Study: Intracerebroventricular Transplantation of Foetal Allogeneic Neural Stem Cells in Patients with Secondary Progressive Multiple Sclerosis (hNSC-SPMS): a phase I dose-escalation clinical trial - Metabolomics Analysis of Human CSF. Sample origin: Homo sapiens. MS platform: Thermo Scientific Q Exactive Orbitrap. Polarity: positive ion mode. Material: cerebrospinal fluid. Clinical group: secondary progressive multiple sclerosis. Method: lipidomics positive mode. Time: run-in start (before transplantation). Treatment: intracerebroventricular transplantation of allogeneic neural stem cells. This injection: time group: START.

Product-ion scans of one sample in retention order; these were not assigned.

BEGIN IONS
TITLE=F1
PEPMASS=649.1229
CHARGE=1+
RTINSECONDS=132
52.9378 60
80.0477 80
359.3916 77
369.9226 80
570.3488 100
END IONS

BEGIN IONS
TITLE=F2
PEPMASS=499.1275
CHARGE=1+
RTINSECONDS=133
62.0391 69
89.9935 75
159.9733 74
220.9947 90
318.0663 94
355.0236 100
499.1306 99
END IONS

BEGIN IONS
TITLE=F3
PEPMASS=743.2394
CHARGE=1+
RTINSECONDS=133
59.0613 100
585.6630 3
END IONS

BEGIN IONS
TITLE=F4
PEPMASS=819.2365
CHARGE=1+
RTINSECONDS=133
59.0222 86
132.1416 79
167.0059 75
173.1625 80
286.0522 89
304.3360 100
END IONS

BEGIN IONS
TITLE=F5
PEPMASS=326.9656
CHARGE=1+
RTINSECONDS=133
83.9089 77
225.0421 91
225.9745 77
262.0319 100
268.9759 91
END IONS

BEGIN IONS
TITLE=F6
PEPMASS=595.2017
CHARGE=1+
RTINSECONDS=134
59.0613 100
91.0579 16
167.0560 6
END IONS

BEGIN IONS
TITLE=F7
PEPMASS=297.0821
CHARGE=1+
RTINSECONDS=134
73.0476 9
91.0580 30
103.9484 3
225.0436 15
237.0786 3
256.2628 8
265.0203 4
266.9993 18
281.0511 33
283.0303 100
END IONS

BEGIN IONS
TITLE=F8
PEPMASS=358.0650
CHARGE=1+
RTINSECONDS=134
73.0478 14
91.0580 100
92.0574 24
93.0549 22
191.1067 31
286.0096 10
287.0077 27
288.0082 39
300.0624 43
358.0671 33
END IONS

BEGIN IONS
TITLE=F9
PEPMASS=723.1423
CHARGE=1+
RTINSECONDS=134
152.0980 88
162.8260 99
258.9019 84
389.4498 81
464.3252 100
479.8434 82
682.4567 80
END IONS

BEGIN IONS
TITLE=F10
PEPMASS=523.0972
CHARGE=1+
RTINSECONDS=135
73.0476 18
84.8691 5
91.0578 100
167.0553 24
203.2049 5
225.0434 10
299.0607 11
344.9762 19
359.0277 36
418.9938 28
END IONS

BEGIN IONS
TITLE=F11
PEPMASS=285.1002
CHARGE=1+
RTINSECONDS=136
108.9838 5
139.1061 5
225.0427 100
225.0616 37
226.0442 7
227.0215 17
227.0406 69
261.0299 8
268.9778 13
270.9574 5
END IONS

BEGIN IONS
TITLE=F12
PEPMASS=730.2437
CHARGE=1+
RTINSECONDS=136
51.0647 70
53.3134 65
53.3937 68
63.7839 81
68.4683 79
91.6895 77
101.8271 87
128.7028 76
166.9676 90
250.6062 100
END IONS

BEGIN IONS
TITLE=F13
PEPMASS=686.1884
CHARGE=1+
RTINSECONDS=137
51.0258 66
153.8412 97
169.9386 81
239.9450 98
387.4603 84
459.8812 100
466.3658 88
END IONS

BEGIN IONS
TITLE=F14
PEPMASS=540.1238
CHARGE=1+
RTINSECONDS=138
73.0475 17
91.0581 100
167.0559 28
223.0639 18
287.0080 14
299.0608 25
358.0654 16
359.0277 15
418.9941 91
489.0521 14
END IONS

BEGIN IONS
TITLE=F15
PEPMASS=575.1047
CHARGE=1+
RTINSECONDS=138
54.6592 81
58.3415 69
90.5352 87
119.6909 76
132.2029 98
137.0932 100
161.7770 91
198.9885 80
END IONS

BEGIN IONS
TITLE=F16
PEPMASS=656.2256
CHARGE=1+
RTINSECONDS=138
68.8844 76
100.0346 98
205.9601 91
393.7791 100
433.0078 100
462.5587 92
END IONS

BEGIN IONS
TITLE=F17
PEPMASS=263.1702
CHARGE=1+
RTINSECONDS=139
93.0048 7
101.0091 12
119.0191 100
137.0295 76
161.0411 12
161.0659 84
179.0520 8
179.0762 82
238.2603 8
260.1323 8
END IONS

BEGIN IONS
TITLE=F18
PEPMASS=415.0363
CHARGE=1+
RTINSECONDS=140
73.0476 21
91.0580 100
109.0682 3
119.0857 7
285.0104 14
303.0195 3
326.9668 4
344.9762 64
355.0698 23
415.0363 11
END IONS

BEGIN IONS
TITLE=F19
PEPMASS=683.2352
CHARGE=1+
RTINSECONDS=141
55.0412 47
59.0612 100
74.9526 49
132.1753 66
296.3401 58
296.9743 50
423.8467 53
426.9423 59
643.2407 64
END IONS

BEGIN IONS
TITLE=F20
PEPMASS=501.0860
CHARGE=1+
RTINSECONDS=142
50.9665 73
84.0983 93
123.9692 100
331.3930 97
END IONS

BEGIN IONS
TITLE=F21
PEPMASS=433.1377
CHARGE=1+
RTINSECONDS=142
73.0475 24
91.0580 100
234.9283 9
245.1842 10
320.2712 8
342.9958 12
344.9770 22
346.9754 11
359.0277 24
363.0265 13
END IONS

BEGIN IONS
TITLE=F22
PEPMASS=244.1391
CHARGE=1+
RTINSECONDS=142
101.0090 12
119.0192 100
137.0295 83
142.0350 67
160.0454 43
161.0405 7
161.0659 93
179.0527 4
179.0763 79
228.0410 6
END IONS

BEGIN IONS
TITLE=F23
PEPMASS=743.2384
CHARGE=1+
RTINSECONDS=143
59.0613 100
70.0345 12
105.8903 14
138.8225 14
196.1792 16
239.0937 15
END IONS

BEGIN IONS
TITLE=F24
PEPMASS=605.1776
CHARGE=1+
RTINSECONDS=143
59.9873 70
94.9755 88
145.8569 87
241.9518 83
318.9189 100
356.0851 97
478.5822 97
END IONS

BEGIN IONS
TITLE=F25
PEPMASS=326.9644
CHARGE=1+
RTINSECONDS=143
57.0347 49
117.9169 69
225.0428 100
294.1783 65
END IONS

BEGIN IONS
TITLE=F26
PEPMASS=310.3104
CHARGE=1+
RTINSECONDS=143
72.9495 43
83.0860 88
97.9286 54
148.9873 55
208.9381 62
310.3094 100
END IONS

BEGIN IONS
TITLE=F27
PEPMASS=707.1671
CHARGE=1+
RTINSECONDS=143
52.9835 64
91.0581 89
92.0562 67
520.0814 100
523.2302 96
END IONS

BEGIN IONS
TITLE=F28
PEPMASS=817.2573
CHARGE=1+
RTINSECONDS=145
59.0613 100
115.3947 9
131.8000 10
135.4513 9
213.1328 11
218.6063 11
221.2741 10
237.6648 10
272.6583 10
480.5940 11
END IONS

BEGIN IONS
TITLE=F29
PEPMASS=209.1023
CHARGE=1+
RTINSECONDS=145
107.0497 3
135.0805 45
149.0233 44
149.0440 11
167.0554 100
169.0344 6
209.1014 7
END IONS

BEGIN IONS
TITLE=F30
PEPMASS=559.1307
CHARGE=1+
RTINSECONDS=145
66.9455 64
108.9352 69
125.8309 74
273.0001 75
294.6969 90
318.8410 100
333.8262 86
END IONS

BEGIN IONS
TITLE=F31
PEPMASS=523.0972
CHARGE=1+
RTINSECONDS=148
73.0477 14
91.0579 100
167.0556 25
228.1868 9
249.0812 9
291.3511 8
344.9757 10
359.0288 41
507.1133 10
END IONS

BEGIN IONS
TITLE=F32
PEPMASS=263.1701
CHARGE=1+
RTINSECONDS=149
104.9925 5
119.0191 81
137.0296 64
161.0414 14
161.0657 100
179.0525 6
179.0763 92
256.1809 5
END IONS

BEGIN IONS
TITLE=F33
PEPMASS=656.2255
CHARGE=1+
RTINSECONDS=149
75.0563 64
90.0520 85
91.0582 100
167.0548 100
218.2610 85
252.8468 87
547.4710 86
END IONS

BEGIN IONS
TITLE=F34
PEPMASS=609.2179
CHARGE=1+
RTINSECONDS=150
59.0613 100
68.9217 4
102.0881 3
123.0131 3
184.9730 4
197.1823 4
216.7476 4
310.1564 4
333.7401 4
380.2301 4
END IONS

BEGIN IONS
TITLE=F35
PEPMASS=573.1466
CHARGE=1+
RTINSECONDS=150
65.1132 14
65.2607 15
65.7534 14
91.0580 22
127.2325 17
139.4754 15
139.7821 16
241.6595 17
573.1480 100
END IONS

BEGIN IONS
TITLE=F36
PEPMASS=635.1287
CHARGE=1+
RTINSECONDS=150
79.0996 40
91.0579 47
263.2015 44
277.0752 51
440.6940 50
445.6772 48
469.7739 50
626.2919 50
635.1341 100
END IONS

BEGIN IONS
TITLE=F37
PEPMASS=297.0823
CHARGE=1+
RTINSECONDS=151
91.0579 25
126.1018 4
209.9272 4
212.2376 5
225.0427 17
237.0793 11
256.2630 12
266.9995 18
281.0505 31
283.0302 100
END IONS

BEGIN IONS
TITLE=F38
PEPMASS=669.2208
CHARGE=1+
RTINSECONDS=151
59.0613 100
91.0580 7
191.0599 6
239.9906 6
300.9093 6
END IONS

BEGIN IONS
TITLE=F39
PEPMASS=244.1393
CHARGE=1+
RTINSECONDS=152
101.0089 6
119.0191 100
137.0294 65
142.0350 65
160.0456 28
161.0409 4
161.0658 85
179.0517 5
179.0763 72
184.0813 4
END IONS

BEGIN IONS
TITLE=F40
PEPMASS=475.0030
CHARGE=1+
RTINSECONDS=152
59.0520 6
73.0477 15
91.0579 100
277.7090 7
365.3704 7
END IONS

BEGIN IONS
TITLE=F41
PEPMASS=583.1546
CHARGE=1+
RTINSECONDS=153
73.0476 11
91.0580 100
396.4224 7
423.3468 7
END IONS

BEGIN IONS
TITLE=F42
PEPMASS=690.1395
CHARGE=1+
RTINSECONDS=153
89.9996 20
91.0579 56
121.8455 19
150.9485 24
167.0553 29
534.9684 100
605.0698 27
625.5522 22
END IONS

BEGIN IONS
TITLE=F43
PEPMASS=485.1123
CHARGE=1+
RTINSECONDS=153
86.0564 81
159.8934 99
336.9369 100
404.8489 99
END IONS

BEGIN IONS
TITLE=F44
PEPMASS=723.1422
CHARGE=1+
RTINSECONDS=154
88.9243 87
118.0155 85
120.0104 72
149.9626 84
388.4017 79
397.9741 98
507.9674 88
617.0029 88
640.8079 92
711.9453 100
END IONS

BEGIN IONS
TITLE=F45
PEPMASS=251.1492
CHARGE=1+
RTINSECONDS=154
59.0549 5
117.0911 6
135.0804 26
149.0236 24
149.0450 10
167.0556 100
209.1025 22
234.1159 6
END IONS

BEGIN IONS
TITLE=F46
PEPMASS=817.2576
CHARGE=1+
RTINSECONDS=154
59.0613 100
70.9592 61
106.0158 51
306.3396 57
345.3504 67
658.6791 63
727.7924 59
790.0681 59
END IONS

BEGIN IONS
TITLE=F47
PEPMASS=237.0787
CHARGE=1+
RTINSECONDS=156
54.6198 17
63.4492 15
160.2372 17
223.0639 30
237.0792 100
END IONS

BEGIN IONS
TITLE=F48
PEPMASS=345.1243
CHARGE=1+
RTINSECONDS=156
54.3677 12
56.2436 11
59.7200 11
126.7001 16
151.0629 14
261.0308 100
279.8458 15
END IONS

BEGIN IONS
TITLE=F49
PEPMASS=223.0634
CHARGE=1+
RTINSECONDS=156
91.0581 10
108.8567 7
178.1218 7
207.0337 20
223.0637 100
END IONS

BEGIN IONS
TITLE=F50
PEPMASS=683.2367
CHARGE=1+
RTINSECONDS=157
59.0612 100
176.9294 19
182.2089 17
233.0577 19
420.1656 19
END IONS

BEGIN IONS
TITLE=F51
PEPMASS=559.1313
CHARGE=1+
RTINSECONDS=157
84.0525 61
97.9340 68
99.8634 68
455.3272 67
559.1292 100
END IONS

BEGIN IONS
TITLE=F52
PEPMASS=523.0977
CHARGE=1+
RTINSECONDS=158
91.0580 100
207.2001 24
223.1284 23
237.0659 25
END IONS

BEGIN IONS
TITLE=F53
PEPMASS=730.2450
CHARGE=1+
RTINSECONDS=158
59.1407 80
61.8715 90
65.9780 76
79.2340 81
101.7872 85
106.3153 100
150.1486 99
720.6245 96
END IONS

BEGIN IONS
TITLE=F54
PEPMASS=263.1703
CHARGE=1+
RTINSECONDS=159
101.0089 7
104.9927 6
119.0190 100
137.0295 59
142.0100 4
148.1761 4
161.0406 19
161.0657 88
179.0527 5
179.0763 74
END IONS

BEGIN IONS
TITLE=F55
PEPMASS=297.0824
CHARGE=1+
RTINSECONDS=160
73.0477 9
91.0580 27
225.0423 12
240.8297 7
256.2635 19
265.0195 7
266.9983 20
281.0522 23
283.0303 100
END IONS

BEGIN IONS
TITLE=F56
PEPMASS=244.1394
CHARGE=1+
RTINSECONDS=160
101.0090 9
119.0192 100
137.0295 59
142.0349 60
160.0457 33
161.0659 81
179.0526 4
179.0763 72
184.0824 6
191.9573 4
END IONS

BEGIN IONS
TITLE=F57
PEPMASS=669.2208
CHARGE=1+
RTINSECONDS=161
59.0612 100
98.8813 18
386.1530 21
402.4349 21
510.2981 21
642.5524 20
END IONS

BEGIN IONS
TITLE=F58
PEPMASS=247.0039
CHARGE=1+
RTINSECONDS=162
104.9927 100
124.0875 65
131.0557 24
140.0037 26
END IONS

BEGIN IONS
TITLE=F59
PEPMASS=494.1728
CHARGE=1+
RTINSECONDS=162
111.0375 67
124.8819 73
191.1884 68
212.9378 86
278.2426 74
302.8033 100
END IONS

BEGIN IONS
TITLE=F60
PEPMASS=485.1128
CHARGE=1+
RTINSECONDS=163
56.0915 70
57.6400 75
82.7392 84
86.1077 76
94.7203 74
97.7663 71
111.8242 82
179.1702 83
319.6616 100
END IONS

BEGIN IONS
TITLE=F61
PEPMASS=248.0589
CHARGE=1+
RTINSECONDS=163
52.0005 43
53.7952 36
64.0984 35
133.7206 39
161.3255 45
225.0422 100
END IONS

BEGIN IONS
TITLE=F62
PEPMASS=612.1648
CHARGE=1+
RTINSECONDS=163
86.8759 94
90.9927 81
106.9542 95
118.1051 100
215.2323 91
452.6645 95
END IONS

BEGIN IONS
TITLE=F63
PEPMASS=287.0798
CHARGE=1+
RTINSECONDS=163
55.7054 74
72.3715 82
75.9222 77
80.2604 82
97.3977 77
125.5102 100
129.4005 74
187.3351 85
196.2979 83
219.6812 84
END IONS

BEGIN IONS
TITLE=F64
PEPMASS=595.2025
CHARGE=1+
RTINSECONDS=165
59.0612 100
65.0242 38
66.8849 41
91.0576 60
127.0347 47
167.0575 51
171.1112 48
206.1871 45
324.3325 42
END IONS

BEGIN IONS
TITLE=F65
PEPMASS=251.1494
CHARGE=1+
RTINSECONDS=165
56.9858 7
75.0450 16
135.0804 38
149.0233 15
167.0555 100
209.1018 18
END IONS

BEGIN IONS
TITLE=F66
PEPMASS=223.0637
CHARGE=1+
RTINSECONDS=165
75.1259 9
75.2301 10
87.2893 8
95.0547 9
109.4165 9
135.5480 11
170.6838 11
180.3611 10
207.0324 19
223.0636 100
END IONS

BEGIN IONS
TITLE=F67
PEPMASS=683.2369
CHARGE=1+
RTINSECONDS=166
59.0615 65
103.0504 68
167.1371 76
277.1956 95
325.7432 100
459.2726 88
619.3195 93
END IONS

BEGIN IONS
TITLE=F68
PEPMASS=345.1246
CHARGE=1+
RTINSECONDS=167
53.0934 10
55.3221 10
64.8455 17
70.4564 11
90.5504 12
121.4521 12
123.0798 15
202.4090 15
261.0298 100
264.0629 15
END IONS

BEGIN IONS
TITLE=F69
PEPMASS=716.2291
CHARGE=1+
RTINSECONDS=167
93.0136 76
301.2704 80
488.3513 93
492.9277 99
581.9074 100
621.4105 87
642.2900 84
652.1230 95
END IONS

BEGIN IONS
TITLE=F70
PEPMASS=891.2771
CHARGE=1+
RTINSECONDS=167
137.8774 85
159.8184 76
174.2078 84
276.7092 84
293.7614 84
301.2567 82
397.8743 100
420.3468 98
458.2162 94
881.7198 85
END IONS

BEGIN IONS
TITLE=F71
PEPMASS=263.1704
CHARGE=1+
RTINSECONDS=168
101.0085 6
119.0191 89
137.0294 66
161.0408 12
161.0659 100
179.0516 11
179.0762 74
203.1132 5
END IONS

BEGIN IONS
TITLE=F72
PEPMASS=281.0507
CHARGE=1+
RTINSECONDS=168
59.0095 68
74.0809 90
91.0585 89
267.0007 100
END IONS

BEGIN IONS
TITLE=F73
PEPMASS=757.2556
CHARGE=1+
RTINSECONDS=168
59.0612 100
80.9261 23
221.2313 27
400.4475 33
517.0251 26
END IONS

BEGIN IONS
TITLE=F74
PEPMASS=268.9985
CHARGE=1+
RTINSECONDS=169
51.1482 16
58.0598 18
60.1921 19
68.3046 17
79.4537 19
88.6515 20
104.9927 100
133.4527 21
250.8802 26
END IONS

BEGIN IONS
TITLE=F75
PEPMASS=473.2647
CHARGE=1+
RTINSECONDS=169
59.0612 100
71.0976 43
114.9775 52
225.0858 59
END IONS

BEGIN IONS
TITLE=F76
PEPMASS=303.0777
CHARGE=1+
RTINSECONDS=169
60.0261 83
91.1163 100
130.9967 94
147.0185 90
154.8515 87
END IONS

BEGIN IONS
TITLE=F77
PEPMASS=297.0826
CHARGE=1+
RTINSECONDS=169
75.9121 7
91.0578 39
142.1330 8
225.0428 18
256.2630 16
266.9983 19
276.8173 8
281.0513 31
283.0303 100
283.0592 7
END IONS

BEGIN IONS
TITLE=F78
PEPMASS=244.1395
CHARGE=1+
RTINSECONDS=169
101.0090 9
119.0191 100
137.0295 66
142.0350 54
160.0452 34
161.0426 5
161.0658 70
172.9044 4
179.0762 67
184.0818 5
END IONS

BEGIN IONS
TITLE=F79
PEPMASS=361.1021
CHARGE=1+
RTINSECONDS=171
52.4202 49
84.9874 62
89.0744 61
92.7898 53
132.5039 58
150.3858 56
251.3736 58
277.0083 100
END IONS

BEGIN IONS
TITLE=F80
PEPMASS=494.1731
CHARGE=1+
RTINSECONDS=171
56.9522 78
60.9794 83
238.2425 100
348.9516 90
END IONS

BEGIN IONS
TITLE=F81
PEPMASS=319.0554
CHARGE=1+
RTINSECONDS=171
52.9336 86
83.4832 86
91.3673 93
97.8028 100
150.7656 100
165.9584 97
END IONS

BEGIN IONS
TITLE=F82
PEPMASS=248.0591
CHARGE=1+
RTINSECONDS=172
53.2236 42
53.7633 37
62.4165 37
62.4423 39
63.5373 39
89.8436 39
132.2935 45
225.0426 100
END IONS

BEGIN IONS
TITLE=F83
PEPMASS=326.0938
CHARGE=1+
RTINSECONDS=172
70.8937 18
94.8637 17
261.0305 100
269.9028 24
END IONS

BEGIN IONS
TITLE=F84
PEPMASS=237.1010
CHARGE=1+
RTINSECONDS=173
51.7575 69
54.2368 74
60.5550 90
64.2867 91
73.4666 100
124.9854 89
200.9920 92
END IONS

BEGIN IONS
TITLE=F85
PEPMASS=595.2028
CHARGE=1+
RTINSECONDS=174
59.0612 100
91.0581 48
119.9519 38
265.7768 44
591.6619 44
END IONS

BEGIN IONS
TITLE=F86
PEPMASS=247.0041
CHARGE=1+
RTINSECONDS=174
104.9928 100
121.9937 25
124.0872 72
140.0039 30
145.0082 30
182.0502 44
205.9876 44
219.9478 25
233.1456 33
END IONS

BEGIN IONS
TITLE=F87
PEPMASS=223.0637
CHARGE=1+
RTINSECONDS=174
55.3311 7
88.7118 8
126.2742 9
138.8805 9
207.0323 11
223.0633 100
END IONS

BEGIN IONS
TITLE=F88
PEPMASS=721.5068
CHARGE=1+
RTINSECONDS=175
59.0613 100
87.0286 18
99.9634 17
168.1128 18
297.0106 21
384.8031 21
384.8542 19
404.6628 23
551.5246 25
END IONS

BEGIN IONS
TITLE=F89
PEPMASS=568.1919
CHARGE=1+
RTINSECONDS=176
55.4465 48
73.4335 54
107.3160 69
291.6630 56
299.0612 100
355.0640 69
554.5917 91
END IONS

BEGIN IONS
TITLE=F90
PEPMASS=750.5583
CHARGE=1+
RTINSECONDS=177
88.1130 100
104.0072 59
245.9339 58
287.2751 70
END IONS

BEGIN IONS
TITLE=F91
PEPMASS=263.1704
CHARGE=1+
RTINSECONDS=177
101.0090 8
119.0192 100
132.0385 3
137.0295 65
161.0405 20
161.0659 91
179.0526 17
179.0762 87
184.0795 4
203.1130 7
END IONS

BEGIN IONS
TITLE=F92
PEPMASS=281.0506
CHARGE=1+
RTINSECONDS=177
91.0580 100
116.8993 79
209.2248 79
261.0245 76
END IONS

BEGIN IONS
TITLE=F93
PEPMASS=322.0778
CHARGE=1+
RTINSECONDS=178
51.3605 20
58.4750 20
66.4721 22
82.2569 23
92.6368 22
211.4909 25
299.0614 100
END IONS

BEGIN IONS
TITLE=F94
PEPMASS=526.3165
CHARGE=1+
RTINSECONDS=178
66.0420 82
209.1173 100
346.2228 91
360.2317 83
END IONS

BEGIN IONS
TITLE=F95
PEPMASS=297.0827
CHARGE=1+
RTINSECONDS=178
69.8970 6
73.0475 8
91.0581 23
119.8323 6
225.0430 15
256.2633 12
266.9987 22
281.0523 23
283.0305 100
END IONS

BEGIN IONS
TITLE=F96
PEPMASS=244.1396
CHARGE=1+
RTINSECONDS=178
101.0091 8
119.0192 100
137.0295 73
142.0350 65
160.0453 31
161.0413 8
161.0658 76
179.0762 83
184.0825 4
203.1142 3
END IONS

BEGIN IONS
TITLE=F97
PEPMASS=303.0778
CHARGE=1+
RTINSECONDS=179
76.0120 68
85.9944 64
99.9835 66
195.9469 73
202.8663 77
219.0204 94
261.0297 100
END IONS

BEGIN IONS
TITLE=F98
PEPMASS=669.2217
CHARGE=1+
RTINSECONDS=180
57.0293 25
59.0612 100
139.9935 30
207.9511 29
218.1980 27
232.0623 33
288.2870 36
435.8917 34
649.1948 35
END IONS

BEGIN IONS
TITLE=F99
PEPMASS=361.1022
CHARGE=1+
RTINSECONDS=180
55.0915 20
81.1660 23
88.6825 21
96.1706 19
99.2641 22
110.3185 20
124.3759 23
258.9982 38
277.0090 100
END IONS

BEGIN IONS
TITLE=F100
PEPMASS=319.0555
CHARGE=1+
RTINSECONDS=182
50.2822 74
51.8507 79
53.2115 81
60.5526 77
62.6145 88
64.0397 100
106.1370 86
114.5496 97
134.0431 100
162.7196 97
END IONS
